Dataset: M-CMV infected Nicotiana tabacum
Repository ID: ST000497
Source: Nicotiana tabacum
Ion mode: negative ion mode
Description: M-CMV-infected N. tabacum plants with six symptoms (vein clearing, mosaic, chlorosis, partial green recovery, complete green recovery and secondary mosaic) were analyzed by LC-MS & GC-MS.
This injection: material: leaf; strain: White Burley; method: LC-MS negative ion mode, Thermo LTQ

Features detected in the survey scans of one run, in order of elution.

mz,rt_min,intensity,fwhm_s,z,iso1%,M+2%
441.2,2.79,1.6e3,2,-,-,-
600.1,2.79,7.3e2,2,-,-,-
494.3,2.80,3.1e3,3,1,32,-
395.2,2.80,1.4e3,2,-,-,-
549.5,2.80,1.0e3,4,-,-,-
215.1,2.81,1.7e3,4,-,-,-
696.5,2.81,1.2e3,4,-,-,-
549.2,2.81,1.2e3,5,-,-,-
156.1,2.81,1.0e3,11,-,-,-
86.2,2.81,1.0e3,14,-,-,-
550.4,2.81,7.4e2,1,-,-,-
697.1,2.81,4.4e3,2,1,41,25
417.2,2.81,1.9e3,3,-,-,-
557.4,2.81,7.3e2,12,-,-,-
532.3,2.81,7.1e2,5,-,-,-
88.2,2.82,6.3e3,9,-,-,-
146.0,2.82,5.3e3,45,-,-,-
315.0,2.82,9.5e2,18,-,-,-
370.3,2.83,1.7e3,4,-,-,-
537.2,2.83,9.8e2,3,1,40,-
329.2,2.84,1.9e3,2,-,-,-
362.2,2.84,1.5e3,2,-,-,-
401.2,2.84,1.4e3,2,-,-,-
425.2,2.84,1.1e3,7,-,-,-
515.1,2.84,1.0e3,5,-,-,-
371.3,2.84,1.0e3,8,-,-,-
453.4,2.85,2.8e3,3,-,-,-
394.4,2.85,1.1e3,3,-,-,-
639.5,2.85,9.1e2,3,-,-,-
367.3,2.85,8.8e2,3,-,-,-
467.3,2.85,7.6e2,9,-,-,-
395.3,2.86,1.5e3,3,-,-,-
265.1,2.86,1.1e3,2,-,-,-
507.3,2.86,7.8e2,3,-,-,-
263.0,2.86,3.6e3,2,-,-,-
389.2,2.86,2.6e3,3,1,34,28
160.3,2.86,2.1e3,9,-,-,-
393.3,2.86,7.1e2,10,-,-,-
247.2,2.87,3.5e3,2,-,-,-
479.3,2.87,3.0e3,2,1,24,-
98.2,2.87,1.9e3,9,-,-,-
435.2,2.87,1.9e3,2,1,36,-
473.0,2.87,1.9e3,1,-,-,-
303.2,2.87,1.8e3,2,-,-,-
412.5,2.87,1.6e3,3,-,-,-
313.1,2.87,1.6e3,2,-,-,-
273.1,2.87,1.4e3,2,-,-,-
174.1,2.87,1.0e3,11,-,-,-
226.1,2.87,9.0e2,6,-,-,-
579.2,2.87,8.3e2,4,-,-,-
670.5,2.87,7.7e2,2,-,-,-
274.2,2.87,7.4e2,7,-,-,-
807.3,2.88,2.4e3,2,1,46,-
373.2,2.88,1.5e3,3,-,-,-
472.4,2.88,1.4e3,3,-,-,-
474.0,2.88,1.1e3,2,-,-,-
405.2,2.88,9.0e2,5,-,-,-
334.1,2.88,8.2e2,4,-,-,-
254.5,2.89,5.0e3,11,-,-,-
593.4,2.89,8.1e2,4,-,-,-
469.3,2.90,1.6e3,2,1,48,-
386.4,2.90,1.1e3,7,-,-,-
444.4,2.90,9.2e2,4,-,-,-
466.1,2.90,9.2e2,4,-,-,-
409.2,2.90,7.7e2,9,-,-,-
837.0,2.90,7.4e2,4,1,76,-
387.0,2.90,2.2e3,5,-,-,-
299.2,2.90,1.7e3,2,-,-,-
477.4,2.90,1.1e3,3,-,-,-
392.2,2.91,1.4e3,5,-,-,-
296.2,2.91,1.2e3,2,-,-,-
314.3,2.91,9.0e2,9,-,-,-
229.1,2.92,3.6e3,2,-,-,-
144.2,2.92,3.2e3,53,-,-,-
300.3,2.92,2.3e3,2,-,-,-
205.1,2.92,2.0e3,12,-,-,-
379.2,2.92,1.3e3,3,-,-,-
495.2,2.92,1.1e3,2,-,-,-
333.1,2.92,1.0e3,3,-,-,-
329.1,2.92,9.0e2,3,-,-,-
641.5,2.92,8.9e2,4,-,-,-
462.4,2.92,7.6e2,6,-,-,-
387.3,2.93,3.9e3,5,1,28,-
493.3,2.93,2.5e3,2,-,-,-
499.1,2.93,1.9e3,3,-,-,-
377.3,2.93,1.0e3,4,-,-,-
642.2,2.93,9.1e2,4,-,-,-
440.4,2.93,8.7e2,5,-,-,-
378.3,2.93,8.7e2,4,-,-,-
821.1,2.93,5.3e3,2,1,41,-
841.1,2.93,3.8e3,2,1,45,-
245.9,2.93,3.3e3,2,-,-,-
855.0,2.93,3.1e3,1,1,46,-
415.3,2.93,2.8e3,2,-,-,-
634.4,2.93,2.7e3,2,-,-,-
236.0,2.93,2.2e3,2,-,-,-
403.2,2.93,2.2e3,2,-,-,-
259.2,2.93,2.0e3,3,-,-,-
439.1,2.93,2.0e3,3,-,-,-
452.7,2.93,1.8e3,3,-,-,-
285.1,2.93,1.7e3,3,-,-,-
319.8,2.93,9.9e2,4,-,-,-
248.1,2.93,9.4e2,6,-,-,-
587.5,2.93,8.9e2,2,-,-,-
474.5,2.93,8.8e2,4,1,50,-
384.3,2.93,7.3e2,4,-,-,-
622.3,2.94,5.7e3,2,1,33,25
284.1,2.94,4.7e3,4,-,-,-
234.0,2.94,4.2e3,2,-,-,-
261.9,2.94,4.2e3,2,1,28,-
819.1,2.94,4.0e3,3,1,27,-
437.1,2.94,3.8e3,3,1,34,-
363.3,2.94,2.9e3,2,1,35,-
453.2,2.94,2.4e3,2,-,-,-
839.1,2.94,2.3e3,3,1,48,-
636.3,2.94,2.2e3,2,-,-,-
823.1,2.94,2.0e3,2,-,-,-
640.2,2.94,1.9e3,3,1,34,-
451.2,2.94,1.8e3,4,-,-,-
359.3,2.94,1.6e3,3,-,-,-
246.6,2.94,1.0e3,3,-,-,-
383.2,2.94,9.4e2,4,-,-,-
565.4,2.94,8.3e2,10,-,-,-
312.5,2.94,8.2e2,7,-,-,-
602.2,2.94,7.9e2,10,-,-,-
286.2,2.95,4.8e3,2,1,21,20
470.0,2.95,3.9e3,2,1,30,-
484.9,2.95,2.0e3,2,-,-,-
487.0,2.95,1.9e3,2,-,-,-
385.0,2.95,1.9e3,4,-,-,-
843.2,2.95,1.9e3,3,1,36,-
455.3,2.95,1.8e3,2,-,-,-
407.4,2.95,1.7e3,2,-,-,-
429.2,2.95,1.5e3,2,-,-,-
258.1,2.95,1.5e3,3,-,-,-
305.3,2.95,1.2e3,2,-,-,-
272.1,2.95,1.1e3,5,-,-,-
298.1,2.95,1.1e3,3,-,-,-
394.3,2.95,1.1e3,3,-,-,-
349.4,2.95,9.1e2,2,-,-,-
459.4,2.95,8.9e2,10,-,-,-
543.2,2.95,7.9e2,3,-,-,-
175.1,2.96,2.6e3,3,-,-,-
347.3,2.96,2.3e3,2,1,29,-
469.2,2.96,2.1e3,4,-,-,-
460.4,2.96,1.4e3,2,-,-,-
361.3,2.96,1.2e3,10,-,-,-
237.1,2.96,9.9e2,6,-,-,-
330.1,2.96,1.1e3,4,-,-,-
465.4,2.96,9.2e2,3,-,-,-
776.3,2.96,8.7e2,4,-,-,-
566.3,2.96,7.5e2,3,-,-,-
111.0,2.97,1.4e3,5,-,-,-
551.3,2.97,1.0e3,3,-,-,-
314.6,2.97,9.6e2,5,-,-,-
414.3,2.98,4.1e3,2,-,-,-
519.0,2.98,1.4e3,3,1,45,-
427.2,2.99,1.1e3,2,-,-,-
521.4,2.99,9.6e2,4,-,-,-
725.3,2.99,8.1e2,4,-,-,-
499.3,3.00,1.1e3,4,-,-,-
479.4,3.00,1.1e3,3,-,-,-
247.1,3.00,8.3e2,11,-,-,-
698.4,3.00,7.3e2,6,-,-,-
593.3,3.00,4.9e3,2,1,40,14
293.2,3.00,4.1e3,2,1,17,-
366.2,3.00,1.8e3,2,-,-,-
554.9,3.00,1.3e3,3,-,-,-
98.1,3.00,1.3e3,14,-,-,-
377.1,3.00,1.0e3,4,-,-,-
659.4,3.00,9.8e2,3,-,-,-
433.4,3.00,9.1e2,5,-,-,-
643.3,3.00,8.4e2,2,-,-,-
411.3,3.01,9.4e2,6,-,-,-
559.3,3.01,8.9e2,3,-,-,-
554.4,3.01,8.9e2,3,-,-,-
331.1,3.02,5.7e3,2,1,32,-
250.2,3.02,2.5e3,2,-,-,-
341.1,3.03,2.3e3,2,-,-,-
683.5,3.03,1.1e3,3,-,-,-
431.2,3.03,9.5e2,4,-,-,-
360.1,3.03,8.0e2,6,-,-,-
353.1,3.03,7.6e2,4,-,-,-
716.2,3.04,4.4e3,4,1,45,-
375.1,3.04,3.5e3,2,1,19,-
220.1,3.04,1.2e3,2,-,-,-
238.5,3.04,8.7e2,7,-,-,-
206.2,3.04,8.5e2,5,-,-,-
477.3,3.05,3.4e3,1,1,32,-
330.2,3.05,1.2e3,3,-,-,-
374.4,3.05,1.1e3,5,-,-,-
620.8,3.05,8.0e2,4,-,-,-
357.3,3.05,4.2e3,3,1,25,-
400.1,3.05,7.9e2,3,-,-,-
250.9,3.06,2.3e3,4,-,-,-
252.5,3.06,1.6e3,2,-,-,-
408.2,3.06,8.5e2,7,-,-,-
403.3,3.07,5.1e3,4,-,-,-
485.3,3.07,3.9e3,2,-,-,-
643.2,3.07,1.8e3,3,-,-,-
